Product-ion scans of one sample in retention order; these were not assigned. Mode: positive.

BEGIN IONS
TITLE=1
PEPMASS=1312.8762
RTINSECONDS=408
438.2995 100
875.5899 63
876.5952 32
439.3027 24
877.5909 8
440.3029 5
END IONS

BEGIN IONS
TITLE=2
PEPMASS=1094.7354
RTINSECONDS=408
438.2921 100
439.2953 26
875.5827 16
876.5792 11
440.2987 8
END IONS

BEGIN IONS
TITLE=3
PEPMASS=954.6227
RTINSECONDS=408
438.3004 100
522.3607 44
439.3110 26
258.1139 10
420.2915 9
284.3001 9
184.0714 8
520.3491 7
518.3254 7
520.3298 6
104.1037 6
266.2837 6
480.3462 5
284.2711 4
155.0097 4
440.3071 4
END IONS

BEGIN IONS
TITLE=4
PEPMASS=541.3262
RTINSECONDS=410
485.2603 100
104.1051 51
146.9796 8
339.2861 7
486.2605 6
504.3419 6
END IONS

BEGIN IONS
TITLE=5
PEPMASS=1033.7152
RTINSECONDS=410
522.3420 100
544.3587 63
104.1078 57
482.3382 55
544.3246 49
258.1083 37
483.3830 29
545.3293 28
523.3423 27
184.0740 23
1003.7412 20
1025.7194 20
523.3818 19
480.3372 19
524.3807 17
480.3746 15
481.3382 15
546.3256 13
512.3750 12
504.3334 11
1026.6902 9
523.2952 8
END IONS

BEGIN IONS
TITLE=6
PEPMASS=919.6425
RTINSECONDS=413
480.3351 100
481.3451 34
442.3506 25
482.3552 12
104.1055 7
443.3522 5
181.0158 4
483.3597 3
END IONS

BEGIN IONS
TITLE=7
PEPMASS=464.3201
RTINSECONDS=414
292.2940 100
310.3047 26
293.3024 20
311.3097 7
155.0074 6
390.2693 6
95.0838 4
98.9839 3
294.3049 3
END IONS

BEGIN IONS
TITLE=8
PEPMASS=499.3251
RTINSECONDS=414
443.2476 100
104.1054 37
184.0697 29
496.3339 10
444.2498 5
497.3347 5
462.3343 4
462.3145 4
185.0755 4
END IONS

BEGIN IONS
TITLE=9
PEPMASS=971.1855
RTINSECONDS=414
480.3418 100
481.3481 29
502.3224 20
482.3554 14
959.6888 11
960.6803 9
503.3283 7
510.3530 6
496.3347 6
961.6681 5
506.3163 5
104.1040 4
507.3216 4
483.3541 3
END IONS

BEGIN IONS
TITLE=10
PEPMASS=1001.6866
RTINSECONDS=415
480.3419 100
522.3536 83
523.3585 25
481.3475 24
1001.6877 20
104.1066 16
482.3510 13
184.0739 11
524.3583 5
520.3506 5
END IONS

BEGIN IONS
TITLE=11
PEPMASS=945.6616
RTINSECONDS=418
480.3416 100
104.1054 26
481.3452 22
464.3054 22
482.3500 17
496.3326 15
502.3299 13
464.3452 12
496.2907 5
480.2535 5
483.3529 5
503.3250 5
532.3593 5
460.2745 4
522.3337 4
322.2545 4
END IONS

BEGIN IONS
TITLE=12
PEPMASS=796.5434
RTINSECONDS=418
502.3236 100
443.2575 38
104.1076 25
504.3451 16
503.3347 15
444.2576 9
445.2642 6
END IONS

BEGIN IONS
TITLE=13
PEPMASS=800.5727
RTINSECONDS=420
502.3276 100
443.2526 49
504.3411 26
503.3375 20
444.2562 20
104.1051 13
445.2701 8
86.0978 8
505.3457 7
184.0735 5
480.3401 5
530.3467 3
507.2881 3
END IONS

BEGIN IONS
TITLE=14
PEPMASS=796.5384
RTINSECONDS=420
502.3205 100
443.2531 35
503.3224 24
104.1036 12
444.2432 11
86.0995 8
504.2999 6
504.3492 6
445.2567 4
502.1431 3
END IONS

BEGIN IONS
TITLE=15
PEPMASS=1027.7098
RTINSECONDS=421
480.3406 100
548.3689 71
481.3455 28
1027.7050 24
549.3696 18
104.1065 15
482.3522 12
508.3759 9
184.0707 9
510.3610 7
532.3318 6
550.3730 5
518.3138 5
530.3592 4
522.3502 4
583.4435 4
570.3716 3
END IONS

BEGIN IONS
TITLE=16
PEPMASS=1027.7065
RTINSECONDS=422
480.3423 100
548.3676 63
481.3438 29
549.3629 23
1027.7169 21
104.1068 19
508.3826 13
522.3593 13
184.0755 11
482.3572 11
532.3450 8
548.2230 8
518.3368 8
502.3195 7
570.3452 7
550.3790 7
105.1069 6
509.3730 6
583.4352 5
533.3431 5
511.3639 5
510.3470 5
END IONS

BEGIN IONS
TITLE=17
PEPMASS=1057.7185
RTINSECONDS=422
548.3729 100
104.1071 55
510.3571 50
508.3715 46
549.3692 31
506.3470 20
509.3744 18
511.3448 13
184.0722 11
1055.7272 9
571.3394 9
1055.7799 9
570.3406 9
1053.6791 8
1054.7239 7
530.3687 7
480.3546 6
529.3312 5
519.3354 4
104.0832 4
492.3489 4
528.3581 4
END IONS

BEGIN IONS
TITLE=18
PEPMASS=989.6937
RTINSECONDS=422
480.3444 100
508.3732 30
481.3477 30
510.3530 28
482.3503 16
548.3608 16
506.3674 15
104.1044 15
509.3780 11
502.3275 10
496.3326 8
987.7213 7
507.3633 7
184.0708 7
549.3712 7
532.3498 6
986.7054 6
987.6782 6
494.3496 5
473.2725 5
985.6680 5
512.3483 5
END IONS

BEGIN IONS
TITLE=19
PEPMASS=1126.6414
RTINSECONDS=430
526.3065 100
341.3041 54
527.3182 25
508.2986 23
421.2820 20
106.0448 18
342.3117 13
598.3967 10
510.3338 9
354.3075 8
509.2727 8
235.0197 6
497.3368 6
671.3281 6
88.0406 5
260.0450 5
502.3438 5
674.5172 5
529.3538 5
623.3401 5
509.3262 5
494.3335 5
END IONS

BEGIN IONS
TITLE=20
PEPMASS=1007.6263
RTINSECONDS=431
482.3220 100
483.3230 25
341.2997 22
464.3135 13
526.3130 8
342.3048 7
465.3172 7
484.3181 5
480.3406 5
522.3420 4
421.2674 4
END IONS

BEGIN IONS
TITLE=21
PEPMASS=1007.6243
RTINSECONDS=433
482.3230 100
341.3027 28
483.3257 28
464.3129 14
526.2914 7
342.3049 6
465.3116 4
484.3345 4
524.3616 3
END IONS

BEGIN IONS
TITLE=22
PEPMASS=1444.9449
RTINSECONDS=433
963.6324 100
482.3237 77
964.6373 63
483.3213 20
480.3432 15
965.6365 14
484.3256 6
966.6636 5
481.3269 4
END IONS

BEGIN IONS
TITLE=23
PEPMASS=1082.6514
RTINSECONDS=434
482.3240 100
341.3021 22
483.3271 22
464.3140 13
484.3285 6
465.3159 5
342.3086 5
480.3422 4
END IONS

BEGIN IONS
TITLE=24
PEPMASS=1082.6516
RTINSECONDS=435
482.3196 100
483.3305 32
341.3045 23
464.3078 17
104.1056 10
342.3215 8
184.0674 7
524.3617 7
524.3973 7
465.3218 7
465.2795 6
546.3715 6
216.0386 6
484.3064 5
481.3859 5
524.3280 5
544.3614 5
421.2606 5
516.3233 5
546.3343 4
484.3539 4
480.3328 4
END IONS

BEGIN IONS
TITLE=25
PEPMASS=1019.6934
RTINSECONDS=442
524.3772 100
496.3386 66
525.3763 30
184.0744 23
497.3349 22
1019.7018 21
524.3129 19
496.2763 17
104.1064 17
494.3690 11
1017.6581 7
599.4341 7
494.3124 7
526.2747 7
524.2660 5
293.1234 5
495.3510 5
END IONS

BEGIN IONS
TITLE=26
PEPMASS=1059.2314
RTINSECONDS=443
524.3755 100
1047.7355 55
525.3754 41
1048.7234 38
546.3510 34
104.1068 12
524.2869 12
547.3330 7
1047.5873 7
1049.7201 6
184.0693 6
1048.5980 6
526.3630 5
1050.7670 5
1048.5215 4
548.2981 4
1047.5447 4
523.4087 4
538.4059 4
526.3358 4
1049.6635 4
894.6683 4
END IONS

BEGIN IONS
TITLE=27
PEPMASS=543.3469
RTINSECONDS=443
487.2764 100
104.1059 76
488.2830 9
506.3452 6
146.9810 6
341.2888 6
86.0944 6
341.3102 5
105.1120 4
543.3480 3
END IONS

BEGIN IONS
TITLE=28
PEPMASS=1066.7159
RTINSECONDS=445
466.3263 100
467.3333 29
546.3557 18
524.3683 14
525.3698 8
466.2275 8
547.3262 6
294.3272 6
468.3350 5
167.1075 4
END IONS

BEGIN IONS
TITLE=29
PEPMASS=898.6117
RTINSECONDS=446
546.3498 100
547.3573 30
104.1052 29
487.2795 24
548.3651 5
488.2973 5
105.1075 3
466.2997 3
END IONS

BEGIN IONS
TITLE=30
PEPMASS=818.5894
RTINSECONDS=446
466.3268 100
294.3178 28
467.3362 24
448.3142 23
312.3272 11
295.3188 10
467.3015 9
184.0710 9
468.3359 5
546.3582 5
337.2703 4
518.3093 4
98.9888 4
472.2165 4
198.0436 4
445.2037 4
615.0235 4
185.0727 3
214.1638 3
END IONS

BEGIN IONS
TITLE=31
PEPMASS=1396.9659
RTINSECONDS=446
466.3286 100
467.3314 22
931.6487 19
932.6478 6
468.3344 4
END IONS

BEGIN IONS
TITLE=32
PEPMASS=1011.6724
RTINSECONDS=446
546.3493 100
547.3557 32
104.1064 18
184.0721 18
524.3718 16
525.3757 14
487.2821 9
548.3541 8
526.3666 7
546.2019 4
514.8138 4
496.3370 4
184.0361 4
511.3004 4
104.0851 4
548.2841 4
548.2090 3
END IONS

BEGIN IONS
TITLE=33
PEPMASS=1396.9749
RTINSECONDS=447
466.3269 100
467.3257 19
931.6479 14
932.6563 6
468.3309 6
524.3707 6
496.3295 4
525.3786 3
546.3341 3
467.2471 3
END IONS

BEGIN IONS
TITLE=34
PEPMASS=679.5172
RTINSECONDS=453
351.2471 100
352.2606 17
352.2070 10
193.1075 7
284.1249 6
269.1064 6
349.2172 6
236.8737 5
238.1452 5
268.3060 5
288.9639 5
622.0303 5
END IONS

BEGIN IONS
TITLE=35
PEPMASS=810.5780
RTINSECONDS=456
184.0762 100
351.2546 31
481.2180 12
185.0757 12
482.2505 10
104.0950 9
363.2860 8
719.8175 7
544.1744 7
300.2852 6
435.1773 6
137.0866 6
429.2609 6
572.3553 6
793.4023 6
342.3128 6
225.0056 6
END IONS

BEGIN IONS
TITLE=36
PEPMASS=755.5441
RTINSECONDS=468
401.2696 100
184.0757 38
184.0647 37
377.2749 32
402.2624 26
378.2499 8
378.2895 6
403.2658 5
319.2065 3
185.0699 3
END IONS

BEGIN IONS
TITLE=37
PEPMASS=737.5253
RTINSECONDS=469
378.2704 100
379.2716 76
263.2340 69
411.2028 58
377.2602 50
337.2779 35
245.2246 30
380.2766 27
409.1949 21
413.1903 21
184.0768 14
383.2349 12
338.2611 12
165.1706 11
410.2044 11
383.7340 11
264.2560 10
412.2055 10
383.2680 9
264.2292 9
384.2496 9
409.1590 9
END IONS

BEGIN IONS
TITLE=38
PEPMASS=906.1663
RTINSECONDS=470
374.2646 100
551.4068 54
551.9006 43
374.7611 39
552.4205 20
375.2701 17
552.9144 8
553.4234 4
394.7758 3
375.7614 3
END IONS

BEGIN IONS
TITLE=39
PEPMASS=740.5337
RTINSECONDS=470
263.2400 100
411.2061 62
413.2040 38
245.2281 33
184.0752 27
337.2773 26
412.2208 17
264.2420 17
355.2876 16
409.1990 11
263.2059 11
417.2002 10
338.2807 9
383.2419 9
383.7500 8
313.0937 8
384.7683 7
384.2281 7
412.1701 6
410.2179 6
299.0789 6
419.1990 6
END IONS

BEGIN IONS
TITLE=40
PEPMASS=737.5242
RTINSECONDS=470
378.2663 100
263.2334 90
379.2682 85
377.2637 64
411.2011 49
337.2709 39
409.1992 30
184.0725 28
380.2729 23
413.2032 22
264.2373 22
245.2254 21
412.2045 21
355.2825 11
414.2018 10
378.3161 10
383.2087 9
383.7415 8
383.2424 8
410.2118 8
335.1632 8
417.2032 8
END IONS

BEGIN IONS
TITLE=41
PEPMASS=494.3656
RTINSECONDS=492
184.0719 100
322.3424 61
323.3434 23
104.1137 17
340.3567 11
140.0725 7
313.2701 5
154.9862 4
166.0640 4
86.0914 4
95.0881 4
98.9693 4
340.3323 4
420.2980 4
137.1079 4
155.0053 3
420.3394 3
209.0784 3
331.2236 3
97.0859 3
328.2137 3
144.9910 3
END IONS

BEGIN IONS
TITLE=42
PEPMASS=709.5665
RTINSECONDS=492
353.2672 100
379.2818 83
377.2670 33
354.2713 24
380.2850 21
378.2698 7
184.0721 3
355.2699 3
END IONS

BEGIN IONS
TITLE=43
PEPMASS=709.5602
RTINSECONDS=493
353.2676 100
379.2792 88
380.2805 28
354.2757 26
184.0735 6
381.2914 5
355.2872 4
END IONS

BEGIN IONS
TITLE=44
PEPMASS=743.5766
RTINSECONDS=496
184.0691 100
185.0699 13
385.2876 8
741.5476 5
416.2981 4
385.1500 3
386.2437 3
266.2009 3
END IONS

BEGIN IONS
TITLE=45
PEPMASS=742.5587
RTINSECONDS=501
184.0723 100
413.2206 30
265.2497 21
380.2824 14
742.5610 14
381.2836 14
382.2885 11
415.2173 10
185.0765 9
379.2816 9
357.3025 9
414.2188 8
339.2844 7
247.2434 7
266.2541 6
385.7606 4
340.2925 4
416.2142 4
165.1628 4
387.1863 4
386.2608 3
283.2714 3
END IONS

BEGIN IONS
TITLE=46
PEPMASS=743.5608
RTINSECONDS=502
184.0735 100
743.5579 27
413.2184 8
185.0771 6
265.2504 5
247.2404 4
END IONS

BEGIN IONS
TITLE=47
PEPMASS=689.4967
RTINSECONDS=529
689.4876 100
184.0758 34
353.2197 19
409.2562 17
104.1100 10
687.4786 9
277.1424 5
338.2718 5
201.0012 5
300.0707 4
178.1316 4
185.0686 4
410.2537 4
144.0775 4
571.4084 4
621.4119 4
284.3112 4
337.3113 4
END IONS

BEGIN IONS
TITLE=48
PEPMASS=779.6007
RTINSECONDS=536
421.2956 100
184.0742 37
422.3002 22
381.2932 14
423.2965 6
421.2319 5
403.2162 4
185.0656 4
184.0462 3
598.4932 3
313.2722 3
377.2529 3
356.2466 3
END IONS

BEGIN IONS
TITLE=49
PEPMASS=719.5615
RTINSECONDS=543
184.0756 100
184.0342 11
185.0801 11
282.2811 10
311.3269 7
266.2841 7
132.1740 7
204.0818 6
117.0886 6
473.0448 6
184.0052 6
135.1194 6
125.0066 5
306.2290 5
144.0742 5
439.3217 5
177.1573 5
365.2633 5
END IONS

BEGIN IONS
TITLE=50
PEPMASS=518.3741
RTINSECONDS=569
361.1946 100
305.1269 27
417.2593 22
362.1939 15
473.3177 10
418.2602 8
249.0634 7
306.1352 7
361.1353 6
184.0775 4
472.2945 4
361.0886 4
172.0697 4
END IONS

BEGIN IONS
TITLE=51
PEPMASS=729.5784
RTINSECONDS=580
184.0715 100
185.0751 14
337.2539 11
98.1037 5
280.7985 5
291.2148 4
END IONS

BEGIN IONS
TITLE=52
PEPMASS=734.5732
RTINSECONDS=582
184.0621 100
184.0771 78
184.0241 32
185.0705 21
496.3871 7
185.0287 5
123.0748 5
86.0778 4
147.0951 4
339.2604 4
515.3340 4
221.1415 4
438.2712 4
END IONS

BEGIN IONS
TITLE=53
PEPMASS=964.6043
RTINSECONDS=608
964.6014 100
338.2771 18
337.2704 15
617.5214 9
683.3577 9
338.7614 9
339.2790 9
601.4976 9
312.2756 7
163.1445 6
119.0845 6
335.2685 6
619.4718 6
389.9127 6
206.0590 5
575.7188 5
576.3187 5
187.0583 5
END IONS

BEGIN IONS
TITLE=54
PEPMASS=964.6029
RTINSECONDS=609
964.6078 100
338.2790 22
337.2748 17
339.2785 17
683.3709 10
601.5145 8
619.5154 7
618.5153 7
683.3251 4
261.2138 3
145.0528 3
599.5050 3
337.2319 3
128.0403 2
600.4853 2
602.5052 2
501.3250 2
204.1803 2
263.2285 2
620.5231 2
600.5991 2
179.1814 2
END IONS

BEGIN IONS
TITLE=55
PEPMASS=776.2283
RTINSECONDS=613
355.0699 100
371.0994 56
299.0620 52
223.0638 52
356.0715 36
359.0308 34
429.0877 31
184.0716 21
341.0193 21
297.0836 19
225.0390 16
357.0689 15
300.0649 15
285.0072 14
167.0576 13
372.1069 11
445.1293 11
503.1174 11
226.0399 11
224.0653 11
281.0496 10
430.0992 10
END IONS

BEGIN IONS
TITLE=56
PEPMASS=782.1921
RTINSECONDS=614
184.0751 100
357.0653 31
356.0670 27
355.0719 19
301.0648 16
337.2817 15
373.1041 14
358.0616 13
431.0883 13
299.0652 11
599.4984 11
359.0205 10
430.0865 10
287.0096 10
782.1873 9
372.1050 8
617.5160 8
225.0579 8
362.0267 8
300.0721 7
301.0378 7
300.7845 6
END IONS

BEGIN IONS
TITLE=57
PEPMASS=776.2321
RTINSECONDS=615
355.0706 100
371.0990 36
299.0615 36
359.0247 25
356.0757 22
223.0614 16
357.0591 15
341.0156 13
285.0103 13
430.0840 13
281.0519 12
297.0882 12
298.0849 12
361.0385 12
167.0512 10
429.0891 9
431.0867 8
372.0938 7
445.1178 7
346.9742 6
355.0160 6
373.0974 6
END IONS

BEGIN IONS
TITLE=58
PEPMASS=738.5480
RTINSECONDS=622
184.0722 100
738.5478 87
117.0843 8
185.0731 8
175.1292 7
505.3332 7
124.9758 6
98.9849 6
283.0503 6
447.2978 5
447.2728 5
599.4988 5
259.2040 4
217.0807 4
434.2350 4
87.0394 4
END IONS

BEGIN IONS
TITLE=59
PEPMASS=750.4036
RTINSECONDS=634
709.3843 100
711.3776 46
710.3836 45
712.3868 17
385.2805 10
125.0941 6
583.4973 5
167.0884 5
258.8151 5
117.0554 5
709.2872 5
708.9528 5
387.2986 5
516.2404 4
335.2663 4
338.9158 4
156.0890 4
411.2636 4
END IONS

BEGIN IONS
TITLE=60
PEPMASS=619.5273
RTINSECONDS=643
540.0082 100
477.9875 31
393.9651 25
558.0138 24
455.9885 21
413.9716 20
331.9480 18
415.9744 17
540.9941 17
351.9370 12
168.0028 12
539.9445 11
479.0069 10
133.1057 10
330.9338 9
196.9548 9
477.0177 9
283.1545 9
226.9577 9
292.2737 8
215.0497 8
411.9435 8
END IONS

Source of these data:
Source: Mus musculus
Mass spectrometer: maXis
Method: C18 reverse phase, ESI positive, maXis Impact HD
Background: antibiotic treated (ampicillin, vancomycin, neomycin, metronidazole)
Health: healthy
Extract: methanol-water (7:3)
Treatment: vehicle gavage
Material: stomach
Project: Antibiotic Mice All Tissue
Tags: Antibiotics, Bile Acids, Mice tissue
Repository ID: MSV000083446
